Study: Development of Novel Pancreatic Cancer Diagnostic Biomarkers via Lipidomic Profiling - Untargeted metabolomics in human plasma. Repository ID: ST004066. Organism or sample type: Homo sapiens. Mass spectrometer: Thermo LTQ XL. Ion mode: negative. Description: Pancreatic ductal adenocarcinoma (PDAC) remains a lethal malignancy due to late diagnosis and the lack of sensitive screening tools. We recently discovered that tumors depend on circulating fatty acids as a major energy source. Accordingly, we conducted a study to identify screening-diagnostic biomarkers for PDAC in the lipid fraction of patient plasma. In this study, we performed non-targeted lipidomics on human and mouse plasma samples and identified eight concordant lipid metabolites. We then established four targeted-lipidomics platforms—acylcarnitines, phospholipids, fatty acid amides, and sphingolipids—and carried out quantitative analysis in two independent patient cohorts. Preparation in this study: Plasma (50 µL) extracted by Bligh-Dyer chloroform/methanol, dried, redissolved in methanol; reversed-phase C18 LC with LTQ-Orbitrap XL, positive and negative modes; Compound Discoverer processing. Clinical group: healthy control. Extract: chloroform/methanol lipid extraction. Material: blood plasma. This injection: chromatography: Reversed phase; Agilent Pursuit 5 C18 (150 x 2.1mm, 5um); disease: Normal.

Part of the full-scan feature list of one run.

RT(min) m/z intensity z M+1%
12.04 147.0 2.4e4 - -
12.08 229.2 2.2e4 - -
12.24 139.0 1.5e4 - -
12.51 91.0 2.6e4 - -
12.54 859.7 3.3e4 - -
12.54 159.1 2.9e4 - -
12.54 215.2 2.7e4 - -
12.55 187.1 4.3e4 - -
12.55 201.1 3.4e4 - -
12.55 229.2 3.0e4 - -
12.63 243.2 2.2e4 - -
12.63 138.0 2.1e4 - -
12.81 139.0 2.2e4 - -
12.96 694.6 6.0e4 - -
13.01 684.6 5.2e4 - -
13.01 695.6 3.1e4 - -
13.08 147.0 2.6e4 - -
13.08 119.9 2.5e4 - -
13.30 229.2 2.3e4 - -
13.56 250.1 5.9e4 - -
13.57 145.1 2.7e4 - -
13.91 201.1 2.8e4 - -
14.11 229.2 2.2e4 - -
14.35 130.9 2.7e4 - -
14.48 139.0 2.4e4 - -
14.54 384.9 2.5e4 - -
15.04 384.9 2.3e4 - -
15.13 139.0 2.5e4 - -
15.14 130.9 2.7e4 - -
15.29 130.9 2.8e4 - -
15.38 119.9 3.4e4 - -
15.48 201.1 2.5e4 - -
15.57 384.9 2.4e4 - -
15.96 139.0 2.7e4 - -
16.05 119.9 2.9e4 - -
16.05 384.9 2.8e4 - -
16.19 119.9 2.8e4 - -
16.60 201.1 2.9e4 - -
17.01 139.0 4.3e4 - -
17.03 147.0 1.2e5 - -
17.03 119.9 7.1e4 - -
17.03 62.0 3.3e4 - -
17.11 62.0 3.6e4 - -
17.11 130.9 3.5e4 - -
17.12 228.9 2.7e4 - -
17.37 105.0 7.2e4 - -
17.38 238.9 1.1e5 - -
17.38 170.9 6.1e4 - -
17.40 249.0 3.8e5 - -
17.40 306.9 7.1e4 - -
17.40 384.9 6.9e4 - -
17.41 316.9 1.9e5 - -
17.41 362.9 9.2e4 - -
17.41 378.9 6.7e4 - -
17.43 295.0 1.4e5 - -
17.46 310.9 1.4e5 - -
17.49 159.0 6.1e5 1 13
17.49 227.0 3.6e5 - -
17.49 216.9 1.1e5 - -
17.50 273.0 1.2e5 - -
17.51 288.9 2.1e5 - -
17.51 148.9 1.3e5 - -
17.51 304.9 1.1e5 - -
17.54 191.9 7.9e4 - -
17.65 91.0 5.1e5 - -
17.72 91.0 1.1e6 - -
17.72 147.0 2.5e5 - -
17.72 119.9 1.5e5 - -
17.94 91.0 9.4e5 - -
17.95 205.0 6.3e4 - -
18.03 91.0 5.4e5 - -
18.17 91.0 1.7e6 - -
18.17 89.0 1.1e5 - -
18.54 91.0 8.1e5 - -
18.69 89.0 8.4e4 - -
18.76 91.0 4.8e5 - -
18.81 91.0 7.1e5 - -
18.92 91.0 6.8e5 - -
19.06 173.1 6.2e4 - -
19.20 173.1 5.4e4 - -
19.48 173.1 6.5e4 - -
19.49 91.0 8.3e5 - -
19.62 91.0 6.1e5 - -
19.63 157.0 5.8e4 - -
19.70 157.0 5.6e4 - -
19.75 205.0 5.4e4 - -
19.93 91.0 5.4e5 - -
